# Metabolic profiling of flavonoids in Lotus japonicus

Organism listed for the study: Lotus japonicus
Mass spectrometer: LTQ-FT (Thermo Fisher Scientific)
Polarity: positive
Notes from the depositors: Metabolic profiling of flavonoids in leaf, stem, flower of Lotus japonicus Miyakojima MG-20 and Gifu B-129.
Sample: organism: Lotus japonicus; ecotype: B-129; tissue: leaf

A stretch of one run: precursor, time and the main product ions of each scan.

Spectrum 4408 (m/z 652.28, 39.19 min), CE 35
192.95 [100.0]; 194.04 [10.6]; 210.95 [47.2]; 230.93 [24.9]; 248.82 [27.4]; 260.96 [9.8]; 272.98 [10.9]; 284.91 [9.2]; 302.85 [17.5]; 370.64 [8.8]; 388.91 [37.9]; 405.13 [9.2]; 405.90 [10.6]; 406.84 [65.9]; 407.86 [13.4]; 422.92 [22.2]; 424.73 [97.9]; 425.66 [17.4]; 440.19 [10.9]; 440.64 [49.8]; 440.87 [50.6]; 458.76 [80.0]; 511.57 [8.0]; 512.05 [8.6]; 559.58 [8.3]; 634.22 [12.0]; 634.50 [17.1]; 634.87 [31.7]

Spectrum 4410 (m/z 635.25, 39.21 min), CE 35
193.07 [36.5]; 211.08 [100.0]; 230.81 [10.9]; 231.12 [8.1]; 248.83 [7.6]; 248.99 [7.5]; 272.83 [9.9]; 388.86 [13.0]; 406.92 [22.6]; 424.70 [20.5]; 440.53 [8.8]; 440.89 [9.6]; 451.96 [20.3]; 452.24 [17.3]; 453.13 [11.1]; 456.17 [7.8]; 458.96 [23.5]; 459.20 [15.2]; 493.53 [8.4]; 493.90 [10.5]; 495.98 [11.9]; 518.80 [9.6]; 589.29 [21.4]; 591.27 [11.6]; 615.20 [13.1]; 617.09 [35.7]; 617.96 [10.2]; 618.33 [9.3]

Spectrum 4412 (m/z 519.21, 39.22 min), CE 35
233.18 [2.5]; 250.97 [8.4]; 268.96 [3.5]; 281.00 [2.9]; 281.18 [2.7]; 325.10 [63.3]; 342.92 [30.4]; 373.10 [6.3]; 426.94 [6.9]; 446.18 [2.3]; 483.04 [18.2]; 501.05 [100.0]; 502.13 [3.4]

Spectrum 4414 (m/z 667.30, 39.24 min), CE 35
452.05 [10.9]; 453.12 [2.8]; 495.91 [3.7]; 510.10 [9.8]; 511.13 [2.7]; 591.00 [2.3]; 591.22 [2.4]; 617.09 [3.5]; 618.19 [2.1]; 635.18 [100.0]; 636.15 [33.2]; 648.02 [3.1]

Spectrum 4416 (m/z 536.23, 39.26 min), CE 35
287.03 [3.0]; 325.01 [17.3]; 342.96 [21.1]; 387.10 [7.6]; 390.09 [3.5]; 407.06 [33.8]; 407.98 [6.2]; 408.17 [7.0]; 483.04 [6.2]; 501.05 [57.9]; 517.87 [3.1]; 518.82 [100.0]; 519.70 [2.8]

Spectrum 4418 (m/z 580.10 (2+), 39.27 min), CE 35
297.92 [4.9]; 298.99 [4.4]; 312.92 [5.2]; 313.08 [5.0]; 367.09 [5.8]; 433.02 [43.1]; 433.85 [7.6]; 434.08 [8.0]; 439.86 [100.0]; 440.37 [39.1]; 440.81 [14.2]; 441.14 [6.5]; 441.39 [5.8]; 482.77 [7.8]; 503.09 [5.1]; 520.90 [5.3]; 521.09 [8.5]; 544.93 [4.6]; 563.00 [17.0]; 598.70 [79.9]; 598.97 [78.0]; 599.86 [26.2]; 732.51 [41.9]; 733.47 [9.5]; 878.19 [19.6]; 878.44 [40.1]; 878.75 [58.1]; 879.67 [26.2]

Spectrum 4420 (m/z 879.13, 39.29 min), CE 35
367.05 [10.5]; 434.86 [2.4]; 482.86 [11.6]; 598.89 [100.0]; 599.84 [2.4]

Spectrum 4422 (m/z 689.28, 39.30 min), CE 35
474.23 [2.0]; 532.06 [2.3]; 613.13 [2.8]; 657.18 [100.0]; 658.22 [34.1]; 659.23 [2.2]

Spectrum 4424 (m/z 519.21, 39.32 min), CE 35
232.99 [6.2]; 250.80 [4.7]; 269.00 [6.3]; 271.00 [3.6]; 281.00 [5.6]; 288.16 [2.7]; 306.95 [3.4]; 325.05 [45.0]; 340.12 [2.9]; 342.79 [21.8]; 343.03 [25.2]; 355.13 [3.0]; 373.11 [26.6]; 377.54 [3.4]; 409.19 [2.3]; 426.94 [6.4]; 446.11 [3.0]; 449.10 [2.7]; 461.06 [2.8]; 482.68 [5.2]; 483.08 [13.4]; 487.54 [2.4]; 489.10 [3.4]; 494.58 [2.8]; 499.98 [4.5]; 500.22 [3.9]; 501.05 [100.0]; 502.04 [4.4]

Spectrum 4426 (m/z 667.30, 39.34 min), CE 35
452.13 [11.2]; 453.22 [4.9]; 478.09 [2.6]; 495.87 [3.8]; 496.10 [3.4]; 510.02 [9.7]; 511.08 [4.1]; 591.13 [3.1]; 616.82 [2.5]; 617.19 [5.6]; 617.97 [2.3]; 618.23 [2.7]; 635.15 [100.0]; 636.18 [36.4]

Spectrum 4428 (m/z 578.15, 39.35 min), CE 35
286.95 [19.1]; 293.06 [34.8]; 297.83 [22.3]; 367.00 [72.7]; 367.23 [100.0]; 368.28 [21.8]; 408.90 [27.2]; 425.99 [26.0]; 426.31 [25.4]; 426.56 [30.7]; 426.81 [40.1]; 431.07 [32.4]; 432.59 [18.3]; 432.95 [88.2]; 436.62 [18.9]; 444.85 [19.4]; 462.01 [23.9]; 512.18 [16.4]; 546.10 [18.7]; 547.17 [34.1]; 548.18 [21.5]; 549.12 [24.3]; 549.83 [38.9]; 558.27 [21.6]; 559.00 [30.2]; 560.19 [24.3]; 560.40 [16.0]; 569.23 [18.7]

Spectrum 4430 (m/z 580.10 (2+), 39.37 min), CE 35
280.73 [5.3]; 287.00 [2.5]; 297.86 [2.5]; 432.38 [2.6]; 432.95 [22.8]; 433.81 [5.1]; 434.14 [2.8]; 439.86 [95.4]; 440.38 [37.9]; 441.35 [7.2]; 441.91 [3.6]; 442.18 [2.3]; 447.14 [3.8]; 482.58 [5.9]; 483.05 [2.4]; 562.92 [3.9]; 563.22 [3.6]; 598.82 [100.0]; 599.57 [12.4]; 599.90 [16.5]; 732.26 [30.7]; 732.53 [33.1]; 732.99 [6.8]; 733.23 [7.0]; 733.58 [7.6]; 877.73 [2.7]; 878.63 [47.1]; 879.49 [10.5]

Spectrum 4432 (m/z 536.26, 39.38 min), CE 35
175.90 [5.6]; 372.01 [2.5]; 372.17 [2.5]; 390.10 [10.8]; 407.12 [100.0]; 408.14 [18.7]; 500.80 [2.9]; 501.06 [3.0]; 518.20 [4.1]; 518.62 [5.3]; 518.98 [5.6]

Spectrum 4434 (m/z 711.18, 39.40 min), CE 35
269.01 [13.6]; 287.04 [100.0]; 288.01 [6.4]; 292.99 [2.7]; 311.08 [5.9]; 329.12 [4.9]; 335.02 [2.3]; 353.00 [2.8]; 481.00 [3.2]; 499.02 [4.8]; 516.99 [7.9]; 534.91 [23.5]; 535.76 [2.5]; 536.04 [3.6]; 691.08 [2.6]; 692.57 [3.3]; 693.02 [6.7]

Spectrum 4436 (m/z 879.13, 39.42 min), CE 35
366.96 [13.7]; 434.98 [3.8]; 482.80 [16.4]; 598.80 [100.0]; 599.89 [10.8]; 851.39 [3.6]

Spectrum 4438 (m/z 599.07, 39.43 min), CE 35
274.96 [2.5]; 318.91 [11.0]; 336.87 [2.9]; 337.11 [2.5]; 367.00 [89.9]; 368.01 [16.1]; 434.91 [28.2]; 435.86 [5.9]; 458.62 [2.8]; 482.87 [100.0]; 483.87 [20.0]; 508.96 [2.4]; 580.11 [3.5]; 580.36 [2.8]; 580.84 [6.6]

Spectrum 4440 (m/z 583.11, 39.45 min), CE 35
245.03 [2.2]; 301.18 [3.5]; 303.02 [100.0]; 304.04 [4.3]; 320.05 [2.8]; 350.97 [2.2]; 418.79 [10.4]; 441.31 [2.4]; 466.30 [2.8]; 466.85 [10.8]; 484.54 [2.2]; 563.05 [4.3]; 564.06 [2.5]; 564.92 [4.7]

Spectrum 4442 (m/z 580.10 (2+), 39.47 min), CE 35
287.01 [4.4]; 301.18 [3.6]; 367.18 [9.2]; 432.88 [45.2]; 433.79 [11.5]; 434.05 [12.3]; 439.79 [66.2]; 440.37 [31.5]; 441.09 [7.5]; 441.35 [5.0]; 482.78 [4.2]; 549.15 [3.7]; 549.73 [4.6]; 561.12 [3.7]; 562.92 [5.4]; 563.33 [3.7]; 569.27 [6.0]; 598.87 [100.0]; 599.80 [14.6]; 600.08 [8.8]; 611.12 [7.2]; 675.58 [5.6]; 732.50 [36.6]; 733.42 [13.7]; 877.82 [4.4]; 878.52 [49.3]; 879.52 [10.6]; 879.76 [11.7]

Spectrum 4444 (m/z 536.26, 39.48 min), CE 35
175.83 [5.3]; 175.99 [5.7]; 273.00 [2.3]; 387.15 [2.4]; 388.17 [8.0]; 389.32 [2.2]; 390.02 [8.8]; 407.13 [100.0]; 408.18 [17.1]; 501.09 [3.0]; 501.26 [3.0]; 504.09 [3.3]; 518.15 [5.2]; 518.55 [3.0]; 518.79 [4.3]; 519.00 [4.7]

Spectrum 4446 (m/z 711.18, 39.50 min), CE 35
259.02 [2.4]; 269.02 [13.8]; 287.00 [100.0]; 287.99 [7.7]; 293.04 [2.7]; 311.01 [3.6]; 328.94 [4.6]; 353.01 [2.4]; 373.19 [23.7]; 374.19 [2.9]; 374.44 [2.1]; 377.01 [2.5]; 480.99 [3.5]; 498.65 [2.1]; 498.93 [4.7]; 499.16 [3.3]; 516.96 [7.3]; 535.00 [25.3]; 536.06 [3.4]; 691.04 [2.4]; 693.01 [4.8]; 693.96 [2.1]

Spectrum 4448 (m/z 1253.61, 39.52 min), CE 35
421.09 [27.0]; 421.31 [28.1]; 438.84 [15.2]; 439.14 [35.4]; 457.25 [62.5]; 579.24 [11.3]; 597.19 [25.8]; 606.72 [13.8]; 615.14 [97.9]; 620.87 [16.0]; 632.89 [53.5]; 633.17 [51.3]; 650.83 [24.4]; 651.13 [14.1]; 764.80 [16.7]; 765.00 [12.2]; 782.66 [11.5]; 782.95 [15.4]; 797.01 [9.3]; 926.69 [16.1]; 970.90 [13.6]; 1106.38 [17.6]; 1106.79 [79.1]; 1107.09 [100.0]; 1128.88 [10.3]; 1129.58 [10.5]; 1207.32 [14.4]; 1211.76 [11.5]

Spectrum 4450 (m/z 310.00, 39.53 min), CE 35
174.92 [2.6]; 176.91 [25.6]; 177.83 [2.5]; 177.99 [2.7]; 180.01 [2.0]; 201.90 [11.5]; 202.94 [5.3]; 203.93 [17.2]; 207.96 [4.2]; 209.00 [6.8]; 209.35 [2.1]; 209.97 [4.1]; 210.84 [2.6]; 210.99 [3.0]; 224.86 [4.1]; 239.88 [2.2]; 243.95 [25.5]; 244.97 [14.3]; 245.99 [58.9]; 246.98 [17.3]; 266.81 [5.5]; 267.87 [64.9]; 268.82 [4.1]; 279.07 [2.3]; 280.96 [12.2]; 281.91 [100.0]; 282.91 [12.0]

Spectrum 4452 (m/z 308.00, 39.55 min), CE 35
174.85 [11.7]; 177.00 [26.5]; 179.94 [5.2]; 201.86 [42.7]; 202.74 [4.0]; 202.89 [4.2]; 208.03 [7.5]; 208.97 [15.9]; 215.95 [4.2]; 222.81 [3.1]; 237.99 [5.7]; 243.95 [100.0]; 244.92 [27.8]; 245.94 [3.7]; 246.18 [2.5]; 265.88 [83.1]; 266.85 [7.1]; 279.91 [92.6]; 280.98 [14.1]; 281.88 [2.2]; 289.12 [2.1]

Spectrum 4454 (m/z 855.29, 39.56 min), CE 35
287.00 [96.8]; 432.95 [100.0]; 574.03 [3.3]; 575.05 [9.0]; 675.25 [3.4]; 675.44 [3.2]; 678.71 [4.9]; 691.11 [4.5]; 692.67 [3.4]; 693.01 [3.8]; 707.08 [4.0]; 709.11 [4.5]; 714.97 [3.3]; 770.95 [6.5]; 805.92 [4.3]; 808.27 [4.7]; 811.24 [5.0]; 831.48 [4.3]; 833.96 [10.9]; 834.58 [6.2]; 835.17 [4.5]; 836.11 [4.5]; 836.84 [6.4]; 837.27 [8.2]; 837.59 [3.3]; 837.81 [3.4]; 838.04 [4.3]; 842.17 [5.5]

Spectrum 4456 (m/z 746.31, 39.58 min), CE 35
267.13 [2.2]; 517.09 [4.5]; 535.09 [20.4]; 552.83 [3.1]; 553.14 [2.1]; 693.00 [5.2]; 693.21 [4.8]; 711.15 [100.0]; 712.11 [3.1]; 728.91 [4.0]

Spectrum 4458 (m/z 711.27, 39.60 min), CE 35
267.01 [42.3]; 268.06 [5.7]; 269.04 [8.1]; 285.14 [20.3]; 286.20 [5.3]; 287.02 [58.5]; 341.11 [15.7]; 359.18 [23.4]; 360.13 [7.0]; 373.20 [25.0]; 374.27 [5.6]; 383.09 [6.3]; 425.05 [13.0]; 443.07 [6.4]; 463.18 [5.4]; 480.96 [8.6]; 481.17 [8.1]; 499.14 [82.0]; 500.04 [18.3]; 517.08 [100.0]; 518.13 [19.1]; 535.08 [25.0]; 536.06 [6.1]; 651.14 [5.0]; 690.96 [4.2]; 691.24 [5.9]; 693.16 [14.8]; 694.04 [5.1]

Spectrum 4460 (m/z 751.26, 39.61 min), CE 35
399.11 [8.5]; 400.11 [2.4]; 531.21 [3.5]; 557.21 [4.5]; 575.14 [100.0]; 576.14 [20.0]; 577.22 [4.3]; 587.19 [3.3]; 617.09 [8.1]; 618.15 [2.3]; 715.13 [2.2]; 733.17 [14.2]; 734.16 [5.7]

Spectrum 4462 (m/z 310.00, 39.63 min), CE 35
144.99 [3.0]; 174.84 [5.2]; 176.92 [24.3]; 178.00 [3.6]; 201.92 [17.0]; 202.82 [4.0]; 202.99 [3.1]; 203.89 [33.8]; 208.02 [3.8]; 208.92 [10.4]; 209.12 [10.5]; 210.03 [5.3]; 211.05 [3.5]; 218.04 [2.8]; 224.90 [4.6]; 243.99 [37.1]; 244.99 [26.2]; 245.94 [72.0]; 246.90 [18.3]; 265.95 [3.4]; 266.87 [8.3]; 267.08 [6.2]; 267.83 [79.3]; 268.75 [8.4]; 268.99 [6.7]; 280.82 [13.1]; 281.86 [100.0]; 282.91 [12.0]

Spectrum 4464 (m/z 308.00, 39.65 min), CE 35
174.95 [12.0]; 176.94 [15.6]; 177.16 [7.8]; 180.04 [5.0]; 201.89 [32.2]; 202.74 [2.1]; 202.96 [2.9]; 208.03 [8.6]; 208.97 [16.0]; 216.05 [2.2]; 237.95 [3.7]; 239.94 [3.2]; 243.95 [100.0]; 244.98 [24.0]; 246.03 [3.2]; 265.86 [59.6]; 266.88 [7.1]; 267.97 [2.7]; 279.92 [93.9]; 281.00 [13.3]; 281.90 [3.7]; 282.08 [3.4]

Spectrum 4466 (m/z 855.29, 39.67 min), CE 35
286.99 [100.0]; 432.95 [93.0]; 594.75 [2.1]; 656.02 [3.6]; 657.08 [2.1]; 689.09 [17.5]; 690.16 [7.3]; 691.10 [2.3]; 708.75 [2.6]; 770.88 [2.7]; 771.33 [4.6]; 781.78 [4.0]; 804.92 [4.3]; 805.09 [4.6]; 805.26 [4.1]; 805.82 [2.2]; 806.30 [2.7]; 834.84 [2.2]; 835.18 [8.7]; 836.03 [4.4]; 836.30 [4.3]; 837.17 [7.2]; 837.54 [2.3]; 838.06 [2.5]

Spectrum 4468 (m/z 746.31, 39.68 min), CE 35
517.08 [8.5]; 535.13 [26.0]; 552.93 [5.3]; 566.11 [3.2]; 584.01 [9.0]; 672.46 [2.1]; 673.95 [2.2]; 693.09 [6.3]; 711.13 [100.0]; 712.11 [2.7]; 727.05 [2.3]; 728.07 [2.4]; 728.45 [4.1]; 728.81 [4.6]

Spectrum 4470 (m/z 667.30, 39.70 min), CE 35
401.09 [2.1]; 452.08 [14.4]; 452.27 [14.4]; 452.95 [2.0]; 453.19 [6.7]; 478.11 [8.1]; 479.04 [4.7]; 495.99 [9.5]; 510.04 [30.2]; 511.08 [6.3]; 591.14 [4.3]; 617.07 [9.1]; 618.05 [4.0]; 631.14 [2.1]; 635.10 [100.0]; 636.13 [34.4]; 649.06 [3.1]

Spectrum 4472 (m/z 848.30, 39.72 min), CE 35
291.09 [18.8]; 297.04 [13.6]; 324.99 [17.1]; 355.09 [32.2]; 420.88 [27.0]; 421.12 [22.1]; 439.04 [35.1]; 450.92 [27.2]; 455.59 [12.7]; 455.91 [33.7]; 456.09 [37.8]; 456.58 [100.0]; 468.52 [15.9]; 469.01 [52.6]; 485.98 [15.2]; 486.69 [58.8]; 612.96 [15.9]; 617.83 [33.6]; 618.37 [71.3]; 631.21 [13.7]; 648.15 [12.9]; 648.42 [18.6]; 648.76 [24.1]; 782.06 [18.8]; 805.86 [14.4]; 829.21 [17.0]; 829.45 [14.4]; 831.33 [12.8]

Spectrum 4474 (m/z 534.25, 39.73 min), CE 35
387.14 [100.0]; 388.18 [18.4]; 405.06 [9.7]; 516.13 [3.4]

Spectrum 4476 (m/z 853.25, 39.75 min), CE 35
481.01 [2.4]; 492.90 [4.9]; 493.12 [2.8]; 493.95 [2.3]; 494.14 [3.1]; 526.97 [4.4]; 527.20 [4.1]; 612.18 [4.1]; 656.10 [14.1]; 657.13 [9.8]; 658.16 [4.1]; 658.92 [4.0]; 671.12 [5.8]; 672.02 [4.8]; 689.12 [100.0]; 690.15 [33.6]; 691.11 [7.5]; 805.01 [32.1]; 805.21 [32.8]; 806.01 [9.2]; 806.31 [10.3]; 807.13 [4.7]; 818.31 [2.4]; 835.13 [32.1]; 835.62 [5.4]; 836.20 [12.6]; 837.14 [4.8]; 837.34 [3.5]

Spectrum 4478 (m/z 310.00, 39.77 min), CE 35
174.88 [3.5]; 176.90 [26.8]; 177.96 [3.2]; 180.06 [2.7]; 201.96 [9.2]; 202.95 [4.0]; 203.91 [23.0]; 204.91 [3.6]; 208.00 [6.3]; 208.96 [7.5]; 209.97 [4.5]; 211.00 [3.9]; 217.96 [2.9]; 224.91 [3.4]; 239.91 [3.9]; 244.00 [30.2]; 244.92 [17.6]; 245.11 [17.8]; 245.99 [58.3]; 246.99 [16.7]; 265.86 [2.3]; 266.94 [8.7]; 267.89 [62.4]; 268.83 [6.0]; 279.02 [5.1]; 280.86 [13.5]; 281.90 [100.0]; 282.94 [13.5]

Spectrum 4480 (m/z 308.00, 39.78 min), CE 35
174.87 [10.8]; 177.00 [15.9]; 180.00 [6.3]; 201.90 [38.2]; 202.83 [2.2]; 202.99 [2.6]; 207.75 [4.8]; 207.99 [6.8]; 209.00 [9.5]; 210.01 [2.2]; 222.90 [2.6]; 237.86 [4.9]; 239.90 [2.3]; 244.00 [90.9]; 245.00 [27.8]; 246.01 [2.0]; 265.89 [63.4]; 266.83 [6.1]; 279.87 [100.0]; 280.79 [10.7]; 281.02 [10.6]; 288.96 [2.2]; 290.86 [2.2]

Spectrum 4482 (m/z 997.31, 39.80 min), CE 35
385.10 [18.2]; 386.07 [3.5]; 403.06 [19.3]; 403.97 [4.2]; 565.12 [100.0]; 565.94 [17.0]; 566.17 [16.1]; 864.28 [2.5]; 864.48 [2.3]; 977.89 [2.0]

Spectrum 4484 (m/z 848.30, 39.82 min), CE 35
324.91 [13.6]; 327.07 [14.1]; 355.00 [36.0]; 420.92 [27.1]; 421.13 [39.2]; 438.96 [43.2]; 450.92 [39.6]; 456.19 [79.9]; 456.61 [100.0]; 468.34 [16.0]; 468.61 [25.9]; 468.98 [70.1]; 486.48 [58.3]; 486.84 [58.4]; 617.65 [22.7]; 618.09 [50.3]; 618.38 [66.3]; 618.68 [65.4]; 630.73 [12.9]; 631.00 [17.0]; 648.61 [21.8]; 648.96 [13.7]; 680.87 [13.6]; 782.06 [15.8]; 794.80 [17.4]; 812.58 [12.8]; 829.81 [13.6]; 837.50 [13.1]

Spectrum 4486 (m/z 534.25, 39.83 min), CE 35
387.13 [100.0]; 388.10 [21.5]; 405.05 [11.0]; 516.19 [4.5]

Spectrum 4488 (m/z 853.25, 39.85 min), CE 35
330.97 [2.1]; 349.01 [4.1]; 481.11 [3.2]; 493.03 [4.8]; 493.26 [3.5]; 494.11 [2.2]; 509.04 [2.2]; 527.12 [5.5]; 612.05 [4.3]; 613.23 [2.2]; 641.24 [4.4]; 656.05 [16.8]; 657.07 [13.0]; 658.08 [3.6]; 671.16 [6.1]; 689.14 [100.0]; 690.14 [32.4]; 691.15 [5.7]; 805.14 [33.1]; 806.18 [12.7]; 807.14 [3.8]; 817.13 [3.9]; 823.27 [2.2]; 833.23 [3.7]; 833.69 [2.5]; 835.10 [29.0]; 836.09 [14.4]; 837.19 [4.1]

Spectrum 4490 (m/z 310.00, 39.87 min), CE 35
174.88 [4.7]; 176.96 [28.1]; 178.01 [2.5]; 179.91 [2.6]; 201.87 [14.5]; 202.89 [7.3]; 203.86 [21.3]; 208.00 [5.5]; 208.99 [11.8]; 209.97 [6.1]; 210.83 [3.1]; 211.04 [4.1]; 217.99 [3.3]; 224.98 [2.4]; 239.87 [4.3]; 243.91 [30.7]; 244.89 [16.6]; 245.91 [53.3]; 246.90 [15.6]; 248.09 [2.3]; 266.86 [10.1]; 267.82 [53.0]; 268.83 [8.7]; 279.04 [4.4]; 280.98 [12.9]; 281.90 [100.0]; 282.93 [9.7]; 296.30 [2.4]

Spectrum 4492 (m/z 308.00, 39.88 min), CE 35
105.81 [2.7]; 174.90 [8.0]; 176.98 [22.6]; 179.90 [3.9]; 201.82 [33.3]; 202.85 [3.3]; 207.96 [7.5]; 208.96 [13.9]; 215.94 [3.2]; 222.87 [2.5]; 237.79 [3.2]; 243.92 [85.7]; 244.95 [31.0]; 245.90 [2.2]; 260.96 [2.0]; 265.90 [60.3]; 266.79 [9.8]; 279.90 [100.0]; 280.91 [11.5]

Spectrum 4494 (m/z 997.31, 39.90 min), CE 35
385.06 [17.2]; 385.99 [3.3]; 386.27 [2.7]; 403.08 [23.4]; 404.00 [2.4]; 565.09 [100.0]; 566.05 [18.4]

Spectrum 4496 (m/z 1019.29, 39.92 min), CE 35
401.06 [9.6]; 541.09 [4.9]; 587.14 [58.9]; 588.19 [17.2]; 589.12 [6.3]; 827.06 [2.8]; 828.22 [2.1]; 839.16 [2.7]; 873.13 [100.0]; 874.14 [42.1]; 875.10 [12.5]; 891.22 [2.5]; 973.05 [5.7]; 973.29 [6.2]; 974.18 [3.4]; 985.04 [4.4]; 985.21 [4.3]; 985.96 [2.4]; 986.40 [2.5]; 1000.23 [2.1]; 1001.00 [3.2]; 1005.89 [2.3]

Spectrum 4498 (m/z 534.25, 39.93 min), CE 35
387.15 [100.0]; 388.16 [23.2]; 405.04 [13.1]; 406.03 [2.3]; 516.13 [5.8]

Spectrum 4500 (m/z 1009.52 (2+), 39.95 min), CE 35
820.22 [46.3]; 820.67 [32.5]; 821.23 [16.3]; 829.09 [9.7]; 829.35 [9.8]; 885.95 [56.7]; 886.70 [23.7]; 887.18 [9.2]; 920.41 [10.2]; 921.32 [100.0]; 921.75 [82.0]; 922.30 [43.1]; 922.75 [14.1]; 952.82 [9.5]; 956.35 [12.2]; 964.77 [89.9]; 965.26 [96.0]; 965.74 [49.3]; 966.20 [12.4]; 991.33 [23.1]; 991.79 [23.3]; 992.28 [14.1]; 1098.49 [10.8]; 1384.51 [10.0]; 1657.38 [10.7]; 1657.54 [11.0]; 1657.80 [12.2]; 1658.67 [11.5]

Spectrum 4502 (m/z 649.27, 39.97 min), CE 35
347.00 [3.0]; 365.08 [3.0]; 420.95 [2.4]; 421.13 [3.3]; 443.23 [15.6]; 444.17 [4.5]; 469.12 [2.2]; 487.19 [100.0]; 488.16 [20.6]; 489.10 [3.8]; 605.27 [35.6]; 606.19 [10.9]; 631.19 [4.9]; 632.29 [2.1]

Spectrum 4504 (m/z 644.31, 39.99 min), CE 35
284.98 [16.7]; 285.18 [18.6]; 447.10 [60.2]; 463.87 [2.3]; 464.78 [37.8]; 609.10 [100.0]; 611.46 [2.1]; 624.67 [2.3]; 625.12 [3.7]; 625.40 [2.8]; 626.52 [32.3]; 626.82 [35.2]; 633.82 [3.2]

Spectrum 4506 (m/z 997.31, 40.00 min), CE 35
385.01 [23.6]; 385.89 [2.5]; 386.13 [3.2]; 403.10 [35.6]; 404.02 [3.5]; 565.05 [100.0]; 566.06 [18.4]

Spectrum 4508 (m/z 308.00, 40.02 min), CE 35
174.91 [11.8]; 176.95 [19.4]; 179.96 [5.1]; 201.92 [33.4]; 202.89 [2.9]; 208.07 [9.0]; 209.04 [13.1]; 210.09 [2.4]; 222.92 [2.9]; 237.86 [4.0]; 243.99 [87.3]; 244.95 [16.5]; 265.90 [52.1]; 266.93 [6.2]; 279.91 [100.0]; 280.87 [9.7]; 281.83 [2.5]
